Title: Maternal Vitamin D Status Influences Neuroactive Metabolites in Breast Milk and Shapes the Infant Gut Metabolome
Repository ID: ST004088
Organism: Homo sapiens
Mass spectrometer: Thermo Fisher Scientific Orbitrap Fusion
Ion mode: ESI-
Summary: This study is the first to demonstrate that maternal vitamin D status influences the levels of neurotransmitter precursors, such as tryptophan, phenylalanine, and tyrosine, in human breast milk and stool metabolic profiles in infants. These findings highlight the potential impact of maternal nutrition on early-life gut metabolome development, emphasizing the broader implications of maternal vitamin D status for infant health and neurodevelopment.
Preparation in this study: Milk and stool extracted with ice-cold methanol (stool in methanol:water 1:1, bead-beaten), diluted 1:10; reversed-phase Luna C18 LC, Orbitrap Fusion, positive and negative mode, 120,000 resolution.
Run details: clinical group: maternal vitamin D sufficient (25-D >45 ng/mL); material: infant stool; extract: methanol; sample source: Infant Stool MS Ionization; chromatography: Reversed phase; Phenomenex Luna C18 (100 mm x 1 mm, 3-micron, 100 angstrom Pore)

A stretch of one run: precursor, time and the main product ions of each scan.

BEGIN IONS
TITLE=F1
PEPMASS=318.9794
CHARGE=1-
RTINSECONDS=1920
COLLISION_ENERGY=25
118.9923 39
119.9960 1
150.9381 1
168.9893 100
169.9926 4
202.0385 2
202.0428 1
202.0788 65
202.1009 7
202.1078 3
202.1127 2
202.8875 2
318.9798 71
END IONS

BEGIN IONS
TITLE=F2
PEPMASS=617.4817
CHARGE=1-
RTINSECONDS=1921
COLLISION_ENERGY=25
201.0712 1
202.0443 4
202.0499 7
202.0788 100
202.1012 9
202.1074 5
202.1139 2
202.1259 1
202.8870 3
363.1851 5
423.7564 1
531.3740 6
601.4499 1
END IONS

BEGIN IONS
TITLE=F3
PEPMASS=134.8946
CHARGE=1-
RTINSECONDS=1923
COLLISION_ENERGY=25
99.9255 12
126.1038 3
134.8944 100
END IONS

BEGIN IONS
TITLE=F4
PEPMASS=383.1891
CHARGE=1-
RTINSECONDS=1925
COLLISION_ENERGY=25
84.9384 7
99.9255 6
100.9333 10
101.9336 1
101.9575 1
114.9115 1
116.9283 48
117.9284 3
202.0390 2
202.0428 2
202.0788 100
202.0960 13
202.1011 9
202.1077 6
202.8883 4
220.1629 1
300.2846 1
321.1888 2
322.1895 1
339.1995 7
340.2021 2
365.1784 1
383.1896 66
END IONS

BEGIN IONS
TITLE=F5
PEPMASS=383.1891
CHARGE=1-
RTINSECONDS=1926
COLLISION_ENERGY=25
84.9384 4
99.9256 2
100.9334 6
116.9283 21
117.9285 4
146.0865 1
150.9371 2
150.9428 1
201.0710 1
202.0788 100
202.1008 10
202.1077 6
202.1264 2
202.8868 5
266.2456 1
321.1877 1
336.0034 1
339.1994 4
340.1989 1
383.1896 54
END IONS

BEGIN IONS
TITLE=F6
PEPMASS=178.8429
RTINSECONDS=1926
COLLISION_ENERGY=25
59.0666 16
65.9663 17
76.0538 17
178.8422 100
END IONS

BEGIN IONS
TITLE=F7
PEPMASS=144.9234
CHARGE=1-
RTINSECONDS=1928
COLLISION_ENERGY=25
52.7649 5
60.1466 4
70.6972 5
79.3470 5
100.9333 100
101.4851 5
115.9203 8
120.0315 5
123.2996 5
139.2019 5
END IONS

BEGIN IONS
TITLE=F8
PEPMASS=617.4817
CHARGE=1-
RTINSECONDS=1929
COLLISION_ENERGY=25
201.0709 2
202.0442 7
202.0496 6
202.0788 100
202.1011 10
202.1074 5
202.1199 2
202.1258 2
279.0316 1
363.1854 13
364.1873 2
493.3790 1
531.3744 14
532.3766 3
601.4524 17
602.4537 5
617.4838 27
END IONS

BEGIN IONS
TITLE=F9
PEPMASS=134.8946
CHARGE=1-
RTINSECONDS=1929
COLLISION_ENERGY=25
91.8888 3
134.8944 100
END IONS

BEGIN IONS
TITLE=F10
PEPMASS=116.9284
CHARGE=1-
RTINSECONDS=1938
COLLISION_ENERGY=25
73.0291 29
79.9052 4
99.9254 65
116.9282 100
END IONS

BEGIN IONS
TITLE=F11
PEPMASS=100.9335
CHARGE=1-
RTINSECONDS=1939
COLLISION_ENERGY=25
63.9839 4
83.9304 14
84.9722 5
100.9333 100
END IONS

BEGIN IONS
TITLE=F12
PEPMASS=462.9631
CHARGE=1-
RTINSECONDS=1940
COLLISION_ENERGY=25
107.8554 1
168.9891 2
201.0709 1
202.0788 100
202.1011 9
202.1075 4
202.1141 2
202.1193 2
202.8872 3
231.2768 1
328.8338 1
433.2611 1
END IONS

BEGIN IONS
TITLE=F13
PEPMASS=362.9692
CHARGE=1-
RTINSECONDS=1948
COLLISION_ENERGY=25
118.9923 21
168.9893 67
169.9927 3
202.0435 6
202.0788 97
202.1006 10
202.1078 5
202.8883 2
220.1068 1
257.9851 1
267.9955 1
309.3418 1
318.9798 100
319.0019 2
319.9831 10
362.9696 1
END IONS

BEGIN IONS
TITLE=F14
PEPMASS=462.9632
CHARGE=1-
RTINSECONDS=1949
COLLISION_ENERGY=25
124.0083 1
136.8170 1
149.9052 1
150.9366 2
168.9893 2
202.0501 7
202.0788 100
202.1011 9
202.1137 3
202.8894 4
212.1860 1
218.9864 2
END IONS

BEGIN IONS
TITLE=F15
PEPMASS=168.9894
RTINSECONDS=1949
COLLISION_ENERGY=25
56.8227 11
100.0223 9
159.7681 13
168.9893 100
END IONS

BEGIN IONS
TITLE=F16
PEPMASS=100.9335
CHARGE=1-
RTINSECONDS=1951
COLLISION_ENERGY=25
60.0276 5
63.0781 6
83.9304 17
87.0172 6
100.9333 100
END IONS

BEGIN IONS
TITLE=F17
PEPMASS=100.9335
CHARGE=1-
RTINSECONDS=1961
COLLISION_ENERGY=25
69.0379 4
83.9304 10
100.9333 100
END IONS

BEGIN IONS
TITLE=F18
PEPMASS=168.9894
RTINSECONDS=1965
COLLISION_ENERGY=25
60.9421 10
66.0377 10
84.9769 11
168.9893 100
END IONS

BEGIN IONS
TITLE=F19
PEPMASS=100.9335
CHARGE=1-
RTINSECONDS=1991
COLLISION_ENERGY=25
59.8232 12
70.5669 11
71.5736 11
74.9809 14
93.4073 12
100.9333 100
END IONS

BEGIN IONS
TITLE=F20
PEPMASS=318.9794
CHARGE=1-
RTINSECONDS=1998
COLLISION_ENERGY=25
70.9092 1
118.9923 26
135.0039 1
168.9893 91
169.9927 4
202.0788 88
202.1011 11
202.1075 3
202.1139 2
202.8880 1
237.8072 1
279.1014 1
318.9797 100
END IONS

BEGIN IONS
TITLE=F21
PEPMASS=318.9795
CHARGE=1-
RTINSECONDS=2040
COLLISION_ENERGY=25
118.9923 31
140.9313 1
168.9893 100
169.9931 2
201.0708 2
202.0381 4
202.0788 90
202.1011 11
202.1079 5
202.1134 4
202.8877 2
318.9797 59
END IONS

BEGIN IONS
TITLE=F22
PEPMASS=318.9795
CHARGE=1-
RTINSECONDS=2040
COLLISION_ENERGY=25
98.0603 1
118.9924 9
148.8393 1
150.9360 2
150.9428 2
168.9893 34
169.9925 3
202.0788 100
202.1013 12
202.1075 6
202.8889 3
224.2206 1
318.9798 57
END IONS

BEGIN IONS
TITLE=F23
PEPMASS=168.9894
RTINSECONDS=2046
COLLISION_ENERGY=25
84.0682 88
85.9576 99
97.1099 91
147.8822 100
END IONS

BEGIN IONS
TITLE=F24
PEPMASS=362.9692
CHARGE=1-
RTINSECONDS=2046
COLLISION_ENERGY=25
89.9766 1
118.9922 2
125.0285 1
168.9893 10
202.0433 5
202.0788 100
202.1012 11
202.1074 4
202.8870 3
281.2052 1
318.9800 17
END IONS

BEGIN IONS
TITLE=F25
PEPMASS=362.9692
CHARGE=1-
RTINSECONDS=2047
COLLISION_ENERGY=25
118.9924 2
150.9382 2
150.9636 1
156.0087 1
168.9893 11
201.0705 1
202.0436 6
202.0788 100
202.1010 10
202.1078 4
202.1198 2
202.8873 4
318.9800 28
319.9824 2
END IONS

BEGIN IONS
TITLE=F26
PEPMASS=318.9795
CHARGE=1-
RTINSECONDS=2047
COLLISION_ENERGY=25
69.0140 1
92.0172 1
118.1452 1
118.9923 19
168.9893 48
201.0704 2
202.0788 100
202.1010 11
202.1074 4
202.1138 4
202.8869 2
318.9799 27
END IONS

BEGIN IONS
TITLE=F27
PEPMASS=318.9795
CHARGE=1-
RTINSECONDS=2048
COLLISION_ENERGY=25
74.8952 1
74.9324 1
83.0784 1
118.9923 9
150.9344 1
150.9411 2
168.9893 23
169.9930 2
202.0500 9
202.0788 100
202.1011 10
202.1078 3
202.1135 4
202.8864 2
223.1683 1
265.1029 1
318.9800 14
END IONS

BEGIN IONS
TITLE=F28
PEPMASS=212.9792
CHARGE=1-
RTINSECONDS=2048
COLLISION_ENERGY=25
60.9934 1
66.8960 1
142.1546 1
143.1508 1
161.0414 2
202.0448 4
202.0496 7
202.0788 100
202.1012 11
END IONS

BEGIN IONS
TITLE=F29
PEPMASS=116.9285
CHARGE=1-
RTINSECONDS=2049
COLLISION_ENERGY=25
73.0034 8
73.0292 20
81.9989 7
86.0182 8
99.9255 92
116.9282 100
END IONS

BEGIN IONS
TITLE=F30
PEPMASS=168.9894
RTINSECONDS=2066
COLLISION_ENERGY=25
75.0406 63
94.9582 63
104.0063 62
168.9896 100
END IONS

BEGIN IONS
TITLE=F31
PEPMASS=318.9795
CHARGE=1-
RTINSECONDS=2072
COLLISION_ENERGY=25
113.9839 1
118.9923 19
168.9893 42
172.2100 1
201.0703 1
202.0444 5
202.0500 7
202.0788 100
202.1011 10
202.1075 4
202.1143 1
202.1190 2
318.9800 19
END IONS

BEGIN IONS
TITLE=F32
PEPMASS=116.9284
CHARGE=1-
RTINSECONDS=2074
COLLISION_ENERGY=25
63.9657 13
73.0293 18
99.9255 79
116.9282 100
END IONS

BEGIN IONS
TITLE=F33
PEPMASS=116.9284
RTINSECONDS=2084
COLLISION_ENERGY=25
53.0023 11
73.0291 16
99.9255 100
106.0539 12
116.9282 93
END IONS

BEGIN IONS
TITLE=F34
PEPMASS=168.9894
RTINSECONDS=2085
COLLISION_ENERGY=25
53.7669 76
64.3668 85
69.8145 94
81.8343 98
102.2632 80
117.1655 84
125.7530 92
168.9892 100
END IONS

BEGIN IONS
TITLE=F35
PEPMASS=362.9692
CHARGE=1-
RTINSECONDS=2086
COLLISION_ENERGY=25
65.9603 1
118.9922 5
168.9893 16
201.0714 2
202.0442 5
202.0501 6
202.0788 100
202.1012 11
202.1074 4
202.1138 2
202.1195 2
202.1322 1
231.0412 1
318.9795 5
END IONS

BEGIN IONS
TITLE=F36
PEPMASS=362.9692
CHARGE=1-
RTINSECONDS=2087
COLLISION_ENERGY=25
65.9660 1
113.8945 1
118.9922 4
130.9166 1
168.9893 10
202.0788 100
202.1013 10
202.1073 4
202.8877 2
203.8367 1
318.9799 8
END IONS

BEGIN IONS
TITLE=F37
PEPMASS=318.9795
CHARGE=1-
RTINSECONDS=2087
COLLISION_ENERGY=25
118.9924 22
150.9376 2
168.9893 42
169.9937 2
173.9407 1
174.0232 1
189.9141 1
201.0719 1
202.0383 4
202.0788 100
202.1009 11
202.1079 5
202.1135 4
202.8868 3
203.1761 1
318.9799 28
END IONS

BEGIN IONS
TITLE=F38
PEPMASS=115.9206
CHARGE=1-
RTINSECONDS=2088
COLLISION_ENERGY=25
99.9255 80
104.9119 12
105.1106 11
115.9204 100
END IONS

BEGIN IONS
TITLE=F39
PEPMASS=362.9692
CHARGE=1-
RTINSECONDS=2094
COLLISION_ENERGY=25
70.9542 1
90.1015 1
118.9923 7
168.9893 26
202.0500 9
202.0788 100
202.1012 10
202.1144 4
202.8849 1
318.9799 14
END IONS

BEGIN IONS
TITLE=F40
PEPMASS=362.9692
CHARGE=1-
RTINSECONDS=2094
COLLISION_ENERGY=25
118.9923 3
150.9350 1
150.9414 1
168.9893 15
171.8166 1
187.2126 1
190.9513 1
199.7752 1
201.0716 2
202.0500 7
202.0788 100
202.1012 9
202.1137 3
202.8885 2
318.9801 22
319.9832 1
END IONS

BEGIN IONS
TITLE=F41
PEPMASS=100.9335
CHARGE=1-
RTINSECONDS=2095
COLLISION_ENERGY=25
53.9719 8
72.9697 8
83.9305 16
100.9332 100
END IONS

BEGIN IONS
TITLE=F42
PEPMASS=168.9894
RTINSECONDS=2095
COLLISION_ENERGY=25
52.0856 69
55.7182 53
61.3297 70
61.4996 54
62.5474 59
72.5304 64
72.6046 65
74.6750 56
83.9933 60
87.0800 66
91.1338 56
100.2050 55
168.9894 100
END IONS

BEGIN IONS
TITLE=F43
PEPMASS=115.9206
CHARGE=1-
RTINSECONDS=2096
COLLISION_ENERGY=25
58.7884 12
60.8813 14
63.7958 11
64.8770 11
99.9255 100
103.0047 11
115.9204 49
END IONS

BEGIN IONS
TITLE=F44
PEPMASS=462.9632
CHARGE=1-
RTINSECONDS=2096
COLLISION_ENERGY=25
150.9376 2
150.9614 1
150.9681 1
201.0710 2
202.0389 3
202.0431 3
202.0504 6
202.0788 100
202.1012 10
202.1078 4
202.1134 3
213.2469 1
END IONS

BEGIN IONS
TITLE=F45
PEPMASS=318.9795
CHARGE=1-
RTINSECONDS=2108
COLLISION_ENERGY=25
81.0690 1
81.0970 1
83.0809 1
110.0587 1
118.9924 31
168.9893 75
169.9929 2
175.9433 1
201.0708 2
202.0499 8
202.0788 100
202.1009 11
202.1145 5
318.9797 45
END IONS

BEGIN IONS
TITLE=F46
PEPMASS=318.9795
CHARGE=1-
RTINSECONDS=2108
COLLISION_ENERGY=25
66.9324 1
71.0093 1
118.9923 26
168.9893 81
169.9927 4
202.0788 100
202.1012 12
202.1074 5
202.1136 4
202.8871 2
314.9527 1
318.9798 85
END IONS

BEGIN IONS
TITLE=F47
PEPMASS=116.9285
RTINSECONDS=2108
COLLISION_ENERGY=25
73.0290 41
99.9255 66
116.9282 100
END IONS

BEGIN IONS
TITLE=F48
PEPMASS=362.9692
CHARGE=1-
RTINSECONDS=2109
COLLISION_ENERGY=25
118.9923 8
168.9893 21
179.9533 1
201.0712 2
202.0788 100
202.1010 10
202.1077 5
202.1387 1
202.1512 1
239.9394 1
318.9798 12
END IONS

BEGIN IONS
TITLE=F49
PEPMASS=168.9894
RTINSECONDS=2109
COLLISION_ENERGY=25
54.5157 24
72.3096 30
138.3016 24
168.9892 100
END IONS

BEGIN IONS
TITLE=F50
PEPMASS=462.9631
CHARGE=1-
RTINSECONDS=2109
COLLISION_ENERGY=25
150.9237 1
150.9357 2
150.9427 1
169.0318 1
202.0500 8
202.0788 100
202.1012 11
202.1139 3
202.1262 1
202.8889 2
422.3312 1
END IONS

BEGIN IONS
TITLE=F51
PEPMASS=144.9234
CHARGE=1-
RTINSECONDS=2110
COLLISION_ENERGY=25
68.9461 17
97.1213 15
100.9333 100
110.0028 14
115.0816 16
END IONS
